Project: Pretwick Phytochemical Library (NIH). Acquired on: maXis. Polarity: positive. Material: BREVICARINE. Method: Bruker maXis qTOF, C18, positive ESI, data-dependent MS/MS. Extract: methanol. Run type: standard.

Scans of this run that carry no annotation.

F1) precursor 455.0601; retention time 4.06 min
101.1218 = 44
140.9609 = 31
193.9250 = 31
195.8727 = 31
209.0792 = 31
217.0972 = 32
226.0973 = 20
238.0756 = 32
239.0768 = 100
246.8923 = 25
257.0868 = 33
259.0768 = 37
273.9449 = 17
291.0598 = 32
336.0046 = 42
350.0589 = 42
392.8600 = 32
417.0271 = 23

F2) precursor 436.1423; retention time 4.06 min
95.9268 = 16
101.9259 = 14
130.0352 = 12
156.0662 = 16
159.0666 = 20
162.0885 = 14
175.0940 = 12
185.1360 = 12
188.0694 = 12
189.1000 = 32
190.1082 = 15
200.0703 = 13
217.0962 = 100
218.0925 = 12
219.0428 = 12
292.0623 = 14
366.1471 = 14
392.2606 = 14

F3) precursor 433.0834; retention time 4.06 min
147.0781 = 10
148.1104 = 8
160.0638 = 12
162.0909 = 20
172.0724 = 17
172.1125 = 10
173.0759 = 10
174.0826 = 11
175.1071 = 10
189.1024 = 30
189.1299 = 9
214.0495 = 8
217.0945 = 100
218.1004 = 19
271.1438 = 10
302.1268 = 8
361.2812 = 10
430.1919 = 10

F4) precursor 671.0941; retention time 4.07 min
158.9712 = 42
196.8288 = 21
213.0723 = 50
227.8724 = 33
228.0672 = 32
239.0784 = 100
240.0863 = 50
277.1031 = 29
278.0713 = 38
313.0093 = 51
314.2005 = 43
355.0589 = 40
384.9945 = 23
453.0000 = 23
503.9828 = 26
508.1331 = 34
550.8989 = 20
565.1816 = 31

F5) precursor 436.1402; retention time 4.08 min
99.0690 = 60
111.0424 = 57
143.0766 = 68
144.0833 = 87
159.0667 = 63
178.1177 = 100
188.1008 = 54
189.0971 = 87
200.1098 = 63
217.0929 = 62
218.0926 = 56
218.1161 = 56
219.0960 = 74
221.1070 = 60
289.0026 = 90
289.1380 = 82
366.1268 = 69
398.0924 = 56

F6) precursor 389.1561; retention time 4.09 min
149.0230 = 100
157.0998 = 72
170.8850 = 55
180.9652 = 83
191.0315 = 62
199.0274 = 64
207.0325 = 66
235.9157 = 40
243.0206 = 67
250.8547 = 76
281.1197 = 62
291.1449 = 47
292.0659 = 59
305.0502 = 74
351.8338 = 55
387.2081 = 59
387.2363 = 90
389.1609 = 55

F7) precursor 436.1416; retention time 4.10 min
121.0831 = 53
166.0776 = 48
178.1315 = 62
188.0989 = 44
193.0393 = 48
199.0863 = 56
206.0915 = 55
217.0997 = 100
227.1401 = 40
281.0764 = 38
308.0645 = 37
311.0478 = 40
336.9065 = 42
349.2107 = 38
363.2853 = 47
366.1410 = 59
367.1328 = 54
433.2688 = 54

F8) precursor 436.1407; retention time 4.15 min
111.0402 = 62
113.0605 = 91
153.0944 = 77
163.0343 = 48
178.1286 = 59
188.1102 = 45
221.1746 = 61
224.9644 = 52
229.9077 = 58
271.1290 = 100
273.9184 = 44
281.0927 = 68
289.1411 = 65
290.1504 = 74
330.9237 = 58
339.2334 = 64
366.1278 = 44
403.8907 = 47

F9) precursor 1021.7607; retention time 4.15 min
103.0603 = 45
123.9466 = 55
138.0484 = 49
287.0838 = 42
390.8427 = 48
394.1745 = 41
491.7883 = 37
510.8192 = 39
526.5110 = 40
647.0540 = 37
687.7079 = 44
714.8924 = 38
742.9062 = 49
798.6933 = 45
813.0038 = 38
925.6633 = 41
943.9999 = 100
945.9797 = 45

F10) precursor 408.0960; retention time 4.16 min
171.9662 = 37
205.9741 = 55
214.0989 = 32
241.0814 = 88
242.0843 = 31
259.1490 = 24
264.8735 = 48
268.0899 = 41
282.1147 = 40
283.0885 = 41
293.1311 = 31
306.9298 = 34
314.1334 = 20
340.1406 = 100
341.2341 = 74
345.2236 = 31
391.2362 = 61

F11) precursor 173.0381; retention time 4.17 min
100.9517 = 35
112.9230 = 35
116.9368 = 82
117.0546 = 47
117.1364 = 17
120.9452 = 34
130.0285 = 18
132.9657 = 41
134.9397 = 37
138.0274 = 28
138.9501 = 37
155.0559 = 47
156.9633 = 100
159.0891 = 30
159.1820 = 10
160.1023 = 23
170.9551 = 45

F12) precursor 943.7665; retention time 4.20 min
175.0361 = 78
220.9469 = 75
323.0820 = 60
367.0389 = 67
372.8997 = 87
400.0485 = 58
416.7754 = 82
521.1996 = 69
534.2523 = 80
545.2521 = 60
550.1707 = 56
562.9697 = 84
634.0091 = 64
636.0352 = 100
662.0651 = 69
677.9108 = 64
790.8727 = 65
914.2554 = 62

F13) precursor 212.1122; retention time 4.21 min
101.0178 = 61
115.0586 = 39
116.9255 = 43
132.9888 = 41
138.8565 = 22
149.0098 = 46
151.0453 = 69
152.9518 = 53
163.0395 = 35
168.0739 = 33
181.9303 = 60
195.0999 = 100
196.0985 = 41
197.1981 = 12

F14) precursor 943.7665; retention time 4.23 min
107.9622 = 75
188.0993 = 100
274.1359 = 69
298.8802 = 78
304.1260 = 75
320.9389 = 67
480.9910 = 76
522.9363 = 69
534.2289 = 75
558.5674 = 71
560.8698 = 64
608.4976 = 82
608.7333 = 82
609.4651 = 91
633.7379 = 82
686.9357 = 93
734.0151 = 62
759.2253 = 65

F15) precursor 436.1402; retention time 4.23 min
117.0718 = 72
123.1238 = 47
172.0863 = 75
178.1194 = 100
179.1190 = 59
186.9384 = 52
188.0993 = 15
217.9014 = 38
222.8857 = 46
223.1235 = 49
227.1128 = 58
247.0298 = 37
257.1186 = 31
259.1200 = 44
283.0716 = 38
288.1740 = 31
333.0233 = 56

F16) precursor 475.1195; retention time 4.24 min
169.1306 = 68
231.9306 = 39
259.0882 = 52
272.0948 = 51
273.0725 = 41
277.9086 = 52
279.1907 = 58
288.0912 = 95
297.0011 = 38
303.1130 = 100
304.1086 = 44
321.1203 = 45
322.1255 = 44
332.1304 = 40
349.1073 = 38
388.1616 = 73
394.1864 = 38
451.3240 = 40

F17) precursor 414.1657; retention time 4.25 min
117.0700 = 7
129.0685 = 5
132.0824 = 5
133.0873 = 6
144.0808 = 7
145.0878 = 10
146.0963 = 10
147.1046 = 23
148.1109 = 26
149.1126 = 7
157.0987 = 6
158.0951 = 11
160.1118 = 51
161.1151 = 13
178.1231 = 10
396.2516 = 100
397.2558 = 28
398.2580 = 6

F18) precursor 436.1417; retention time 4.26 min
117.0696 = 60
148.1131 = 47
150.0707 = 47
155.0707 = 45
178.1247 = 94
188.1023 = 75
221.0354 = 47
228.1457 = 49
247.0954 = 40
253.7469 = 54
268.2658 = 45
271.1275 = 100
272.1261 = 42
299.0625 = 40
308.8050 = 63
347.3976 = 62
393.3135 = 48
400.3705 = 55

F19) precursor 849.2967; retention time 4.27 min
122.0550 = 6
158.9184 = 7
188.1013 = 10
189.0586 = 5
217.0795 = 5
271.1290 = 19
271.7224 = 5
322.9815 = 6
394.8346 = 5
436.2454 = 100
436.3085 = 5
437.2440 = 36
438.2562 = 5
439.8884 = 5
548.8124 = 5
563.9895 = 6
610.2169 = 5
695.9839 = 5

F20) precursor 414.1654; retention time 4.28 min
129.0690 = 14
132.0808 = 8
144.0809 = 14
145.0886 = 24
146.0969 = 15
147.1036 = 33
148.1113 = 15
149.1140 = 4
158.0956 = 16
159.1163 = 5
160.1116 = 89
161.1150 = 10
162.1233 = 5
178.1223 = 9
381.2225 = 4
396.2524 = 100
397.2542 = 33
398.2557 = 6

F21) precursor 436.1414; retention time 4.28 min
129.0319 = 74
131.0016 = 53
131.8915 = 55
147.1038 = 67
148.1117 = 88
161.0960 = 50
188.1044 = 55
189.0967 = 66
200.1026 = 93
208.0157 = 49
259.1445 = 89
271.1321 = 100
275.0626 = 47
289.1377 = 67
302.1647 = 53
341.1459 = 46
381.2158 = 57
384.9670 = 58

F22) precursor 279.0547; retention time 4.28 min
97.0273 = 52
105.0702 = 42
121.0610 = 38
128.0579 = 81
131.0882 = 40
133.1011 = 41
136.0900 = 100
141.0767 = 43
144.0972 = 50
148.0497 = 51
149.0193 = 47
155.0856 = 42
156.0941 = 43
165.9005 = 40
171.1191 = 42
173.0929 = 39
183.0808 = 50
203.0965 = 52

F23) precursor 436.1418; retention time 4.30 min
148.1124 = 87
149.1155 = 33
158.0915 = 35
165.0224 = 36
177.0375 = 33
178.1221 = 100
188.1055 = 37
189.1065 = 38
195.0712 = 36
228.1457 = 35
254.1687 = 40
258.8927 = 37
272.1428 = 32
289.1419 = 36
302.8985 = 33
323.3286 = 35
393.2701 = 43
408.0088 = 36

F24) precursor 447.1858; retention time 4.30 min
145.0639 = 67
163.0037 = 91
173.8032 = 81
179.9650 = 66
188.9272 = 79
202.9632 = 72
221.1212 = 64
240.8750 = 78
263.0692 = 100
285.0136 = 66
324.1844 = 72
332.0215 = 66
341.0907 = 76
389.2547 = 69
394.0519 = 86
396.2080 = 88
432.2539 = 74
445.0334 = 66

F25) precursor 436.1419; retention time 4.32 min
148.0079 = 16
148.1145 = 32
158.0165 = 15
171.0149 = 14
178.1200 = 100
188.1041 = 29
189.1051 = 13
214.1455 = 14
215.1223 = 14
227.0648 = 15
259.1234 = 26
271.1345 = 55
272.1266 = 27
283.0247 = 13
300.8964 = 16
317.1424 = 15
342.8427 = 15
349.0132 = 15

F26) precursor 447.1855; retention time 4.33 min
118.0904 = 60
175.8796 = 14
189.1239 = 57
208.8835 = 68
211.1186 = 76
224.9674 = 62
233.1510 = 59
270.9718 = 17
300.8688 = 56
304.2197 = 24
323.2249 = 44
326.3759 = 8
336.1285 = 51
346.0636 = 8
359.3052 = 100
429.2511 = 59
445.2267 = 59

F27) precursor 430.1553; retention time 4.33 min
135.1085 = 22
144.0828 = 21
145.0855 = 35
146.0941 = 24
147.1029 = 45
148.1147 = 29
160.1149 = 26
178.1196 = 28
227.0588 = 29
234.1857 = 21
266.0052 = 29
301.1208 = 22
323.2177 = 24
343.2444 = 23
372.1464 = 28
394.2298 = 25
412.2472 = 100
413.2497 = 54

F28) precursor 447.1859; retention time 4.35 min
101.9460 = 79
138.9760 = 100
177.1117 = 59
178.1275 = 46
178.9599 = 49
190.0286 = 51
279.9061 = 59
296.1442 = 40
303.9525 = 56
310.8825 = 57
352.3787 = 81
359.2411 = 44
370.8882 = 62
390.8348 = 44
421.0520 = 43
445.2603 = 21

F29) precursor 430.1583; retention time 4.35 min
133.1011 = 32
135.1178 = 32
148.1134 = 38
158.0966 = 50
160.1099 = 76
170.9212 = 49
217.1206 = 36
233.2179 = 36
252.8822 = 39
260.1592 = 44
269.1272 = 34
288.9008 = 45
297.0800 = 41
301.9364 = 51
410.9689 = 42
412.2475 = 100
413.2474 = 71
414.2313 = 36

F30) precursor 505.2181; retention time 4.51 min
107.9706 = 64
130.9835 = 71
140.0833 = 80
160.0496 = 75
190.0918 = 78
199.1228 = 73
276.0671 = 62
294.9641 = 75
305.0745 = 80
324.0486 = 69
341.2455 = 67
367.3210 = 87
385.8581 = 78
413.2560 = 67
451.2651 = 100
473.6820 = 100
480.2496 = 67
499.8275 = 87

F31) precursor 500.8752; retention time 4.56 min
115.0992 = 62
297.0563 = 81
300.9140 = 100
323.2181 = 94
325.9467 = 89
327.1984 = 83
333.8923 = 70
337.9594 = 64
340.9589 = 83
341.2346 = 70
342.8394 = 66
365.1921 = 60
385.2097 = 85
386.1829 = 66
412.5081 = 94
445.1223 = 81
469.2011 = 87
499.3162 = 92

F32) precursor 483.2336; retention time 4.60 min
118.0905 = 34
126.0313 = 44
166.0775 = 49
170.0923 = 39
188.0257 = 28
196.8796 = 31
222.1139 = 41
229.1293 = 100
245.1161 = 34
250.1710 = 27
255.1121 = 30
257.1315 = 30
264.0387 = 31
308.0328 = 39
309.1411 = 39
325.1313 = 28
333.9393 = 35
429.0492 = 27

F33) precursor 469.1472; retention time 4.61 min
135.0577 = 36
146.0629 = 35
195.0927 = 38
196.1012 = 32
211.1372 = 36
212.1031 = 38
213.1350 = 48
223.1265 = 35
224.0863 = 37
235.9462 = 49
245.0663 = 32
257.1229 = 100
258.1217 = 42
261.0461 = 30
265.1685 = 33
303.0962 = 29
321.8418 = 31
398.2114 = 31

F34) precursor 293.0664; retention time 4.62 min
115.9505 = 43
118.0710 = 53
118.8639 = 13
128.0549 = 46
130.9379 = 29
133.9337 = 38
143.0884 = 100
145.1024 = 34
156.0861 = 37
169.0919 = 43
170.1027 = 44
173.0694 = 55
187.0691 = 32
187.1099 = 40
188.8672 = 35
197.9785 = 33
229.2444 = 42
248.2341 = 5

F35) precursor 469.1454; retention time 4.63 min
97.9924 = 35
127.0099 = 31
132.0815 = 33
144.0782 = 36
146.0702 = 46
182.1022 = 33
184.1112 = 33
196.1041 = 36
197.1087 = 35
201.0513 = 32
211.1234 = 89
213.1404 = 89
214.1413 = 37
224.0850 = 33
257.1254 = 46
258.1339 = 100
289.1448 = 38
317.8413 = 45

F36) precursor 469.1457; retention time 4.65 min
144.0794 = 17
145.8250 = 15
165.9341 = 17
169.0733 = 28
170.0899 = 18
180.0748 = 15
188.0679 = 18
201.2545 = 21
211.1198 = 88
212.1310 = 15
213.1387 = 58
213.1700 = 15
225.1349 = 16
257.1279 = 100
258.1282 = 26
293.9328 = 20
336.9321 = 18
452.2087 = 16

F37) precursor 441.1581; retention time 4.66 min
99.0750 = 14
130.0718 = 20
172.0944 = 15
181.0911 = 14
199.0920 = 22
201.0739 = 14
211.1276 = 14
213.0202 = 17
213.1374 = 100
214.1516 = 17
229.1358 = 14
229.8869 = 13
230.1404 = 15
292.1986 = 15
299.1869 = 16
317.0684 = 19
359.2491 = 17
422.2010 = 13

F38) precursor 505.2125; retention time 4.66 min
104.9480 = 41
213.0434 = 54
235.9066 = 53
267.1461 = 43
273.1288 = 67
301.2179 = 57
302.1789 = 81
330.8915 = 37
388.1135 = 50
393.2233 = 41
454.2424 = 67
502.7018 = 84
503.3174 = 100
503.3228 = 100

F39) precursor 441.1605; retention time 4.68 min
163.9277 = 29
170.0873 = 27
173.9557 = 27
185.1117 = 40
186.0553 = 26
200.1099 = 27
209.1081 = 25
210.1068 = 45
211.1391 = 30
213.1389 = 100
214.1430 = 22
220.1106 = 22
229.1299 = 79
252.1425 = 28
263.1503 = 21
268.8566 = 26
307.0314 = 29
355.8096 = 27

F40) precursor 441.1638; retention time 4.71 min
128.0416 = 48
136.0705 = 34
163.1998 = 34
188.0642 = 42
195.0300 = 38
197.1396 = 41
211.1046 = 37
213.1379 = 100
214.1432 = 36
227.0863 = 38
229.1194 = 37
243.0922 = 37
254.1502 = 41
290.0256 = 38
297.0359 = 42
302.9927 = 36
343.7910 = 46
409.2004 = 41

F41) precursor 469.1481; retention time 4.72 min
142.0667 = 19
143.0909 = 21
155.0635 = 19
211.1225 = 67
212.1219 = 41
213.1360 = 53
224.1208 = 18
238.1362 = 23
257.1262 = 100
258.1314 = 68
259.1270 = 20
264.8771 = 21
265.1493 = 20
277.3021 = 18
318.9707 = 21
322.0956 = 26
350.4130 = 22
375.0898 = 18

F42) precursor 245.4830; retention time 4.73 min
109.0965 = 61
121.0240 = 85
124.0111 = 95
151.9983 = 89
167.0061 = 66
170.0068 = 69
171.1089 = 95
184.1112 = 74
187.0175 = 66
189.0260 = 100
195.0966 = 95
197.0590 = 100
199.0583 = 80
208.0447 = 61
216.0811 = 66
221.0565 = 59
236.0352 = 62
242.0722 = 69

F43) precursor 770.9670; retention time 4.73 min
152.1038 = 10
156.9478 = 17
303.7586 = 14
316.1476 = 11
317.3767 = 11
360.0682 = 14
376.0888 = 11
396.8982 = 10
397.0673 = 100
398.0731 = 45
399.0899 = 18
419.0524 = 16
432.9666 = 17
441.0294 = 14
466.9965 = 11
489.0872 = 11
571.0072 = 11
598.9822 = 11

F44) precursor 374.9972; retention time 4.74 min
137.0235 = 19
183.0430 = 19
197.0598 = 31
221.0603 = 9
225.0537 = 54
236.0457 = 58
237.0509 = 24
253.0493 = 64
254.0526 = 13
264.0402 = 11
265.0497 = 15
281.0432 = 51
282.0486 = 13
315.0627 = 7
329.0807 = 24
330.0813 = 8
357.0751 = 100
358.0763 = 14

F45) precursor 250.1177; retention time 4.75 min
101.9943 = 43
102.0372 = 65
105.0519 = 47
130.0299 = 90
137.0250 = 80
149.0608 = 38
149.0941 = 38
152.0645 = 49
169.0601 = 36
183.1026 = 38
195.0437 = 37
197.0528 = 41
203.0626 = 36
221.0701 = 100
234.9476 = 35
236.0464 = 40
237.0266 = 40
242.0752 = 41

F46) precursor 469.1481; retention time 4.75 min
104.1340 = 12
117.0698 = 9
124.0398 = 9
157.1447 = 9
169.0707 = 20
188.0762 = 9
196.0990 = 12
197.1059 = 15
202.1306 = 11
211.1239 = 41
212.1189 = 12
213.1390 = 68
214.1401 = 20
257.1273 = 100
258.1290 = 30
265.1686 = 12
333.1325 = 9
420.0688 = 9

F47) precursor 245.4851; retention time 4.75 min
95.0885 = 38
130.0275 = 34
137.0254 = 100
148.9903 = 22
152.0007 = 37
152.0645 = 28
154.0861 = 35
161.0078 = 24
170.0145 = 21
172.1021 = 15
178.9255 = 32
179.0133 = 35
184.0436 = 19
197.0528 = 29
208.0560 = 40
220.0544 = 25
221.0712 = 18
226.0675 = 19

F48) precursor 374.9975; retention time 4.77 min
137.0237 = 38
183.0448 = 22
197.0594 = 42
221.0584 = 18
225.0543 = 100
236.0469 = 67
237.0533 = 39
252.0413 = 12
253.0493 = 68
254.0531 = 19
255.0793 = 15
264.0411 = 19
265.0477 = 28
281.0432 = 87
301.0845 = 17
329.0802 = 43
357.0752 = 91
358.0774 = 24

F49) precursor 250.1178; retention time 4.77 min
102.0344 = 18
103.0511 = 13
115.0536 = 16
120.0452 = 21
130.0288 = 100
131.0302 = 17
139.0543 = 15
152.0590 = 13
166.0634 = 23
178.0623 = 28
179.0187 = 11
192.0681 = 35
193.0769 = 13
202.0486 = 11
202.0741 = 14
221.0681 = 37
224.0486 = 18
225.0505 = 14

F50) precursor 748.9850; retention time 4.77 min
137.0226 = 3
183.0422 = 4
193.0670 = 3
225.0531 = 8
252.9236 = 3
253.0471 = 7
254.0513 = 3
267.0973 = 3
281.0455 = 4
282.0505 = 3
301.0935 = 3
357.0770 = 31
358.0807 = 6
375.0863 = 100
376.0876 = 29
377.0898 = 4
397.0726 = 6
419.0457 = 5

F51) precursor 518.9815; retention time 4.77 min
161.8575 = 21
248.0446 = 24
249.0580 = 38
255.9585 = 17
266.8143 = 20
269.9966 = 19
271.0464 = 100
272.0446 = 18
293.0053 = 27
312.0384 = 17
329.0297 = 19
347.1755 = 20
369.0408 = 32
395.9907 = 26
397.0687 = 20
413.0474 = 24
469.3304 = 19
472.2149 = 21

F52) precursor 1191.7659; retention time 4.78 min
271.0448 = 100
272.0431 = 16
289.0534 = 15
292.7397 = 14
388.0938 = 19
397.0560 = 26
397.0885 = 17
507.3442 = 15
532.0880 = 16
533.0892 = 18
592.1339 = 18
650.9689 = 15
815.1323 = 16
816.1146 = 15
912.0664 = 15
943.9886 = 71
944.9723 = 36
1128.4259 = 17

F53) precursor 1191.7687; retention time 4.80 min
187.0528 = 19
225.1020 = 20
251.2015 = 16
258.0067 = 17
271.0464 = 100
272.1231 = 19
289.0500 = 17
348.9912 = 22
504.0054 = 21
553.7758 = 17
628.9528 = 21
685.9039 = 17
823.1199 = 17
846.8417 = 21
943.1730 = 19
943.9782 = 32
944.8790 = 18
944.9725 = 26

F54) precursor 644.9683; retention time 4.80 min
206.0343 = 25
213.0404 = 19
244.8950 = 21
268.1945 = 19
270.7198 = 22
301.8606 = 23
307.0138 = 21
310.0867 = 28
343.0369 = 21
357.0645 = 19
367.9279 = 23
390.0211 = 20
397.0693 = 100
397.1629 = 21
397.2114 = 26
482.9445 = 23
561.2946 = 25
572.3251 = 19

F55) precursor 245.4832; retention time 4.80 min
102.0345 = 39
105.0336 = 37
120.0821 = 47
121.0286 = 60
130.0292 = 100
143.0671 = 45
144.0424 = 42
146.0245 = 44
151.9982 = 51
153.0650 = 57
166.0687 = 43
167.0691 = 43
170.0535 = 43
192.0675 = 38
204.0280 = 50
205.0688 = 42
221.0704 = 70
237.0481 = 51

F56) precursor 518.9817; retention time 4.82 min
112.9675 = 7
137.8662 = 7
161.9815 = 6
189.2367 = 6
245.8458 = 7
249.0705 = 7
250.1755 = 8
271.0462 = 100
271.9602 = 7
272.0533 = 14
273.0512 = 15
284.1477 = 7
289.0501 = 7
312.0840 = 7
369.2231 = 7
419.1518 = 6
467.0478 = 6
516.2814 = 7

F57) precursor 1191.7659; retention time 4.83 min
150.8936 = 15
175.0361 = 12
203.0598 = 11
216.1365 = 17
271.0455 = 100
271.1063 = 13
272.0581 = 16
289.0491 = 12
357.0757 = 13
387.1924 = 11
425.1625 = 13
526.7620 = 11
630.7708 = 12
680.8364 = 12
724.6849 = 11
851.2315 = 11
917.7910 = 12
943.9852 = 73

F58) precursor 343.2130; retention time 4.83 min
109.1027 = 12
112.9781 = 10
117.0676 = 9
157.8941 = 18
181.1847 = 9
183.1718 = 13
205.9628 = 8
206.7805 = 12
207.7805 = 8
219.1548 = 11
225.0691 = 19
225.9178 = 9
236.0471 = 12
236.9592 = 13
240.2317 = 100
241.2379 = 17
285.1617 = 11
331.2245 = 12

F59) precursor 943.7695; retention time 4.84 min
123.9356 = 79
135.0068 = 91
156.9427 = 74
173.1271 = 91
250.1647 = 100
280.8899 = 84
331.9094 = 100
338.2483 = 88
365.2945 = 93
417.0922 = 86
555.8475 = 86
676.9885 = 84
678.3510 = 98
680.7947 = 88
713.2488 = 86
718.8407 = 77
879.4374 = 95
902.3369 = 93

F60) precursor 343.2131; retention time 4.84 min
105.0356 = 17
107.0852 = 9
109.0943 = 26
114.0128 = 28
161.1264 = 24
183.1786 = 32
184.1840 = 18
202.0938 = 17
240.2313 = 100
240.8783 = 8
241.2384 = 54
242.2393 = 22
246.8047 = 10
249.1270 = 15
262.9629 = 23
305.8640 = 13
318.1890 = 18
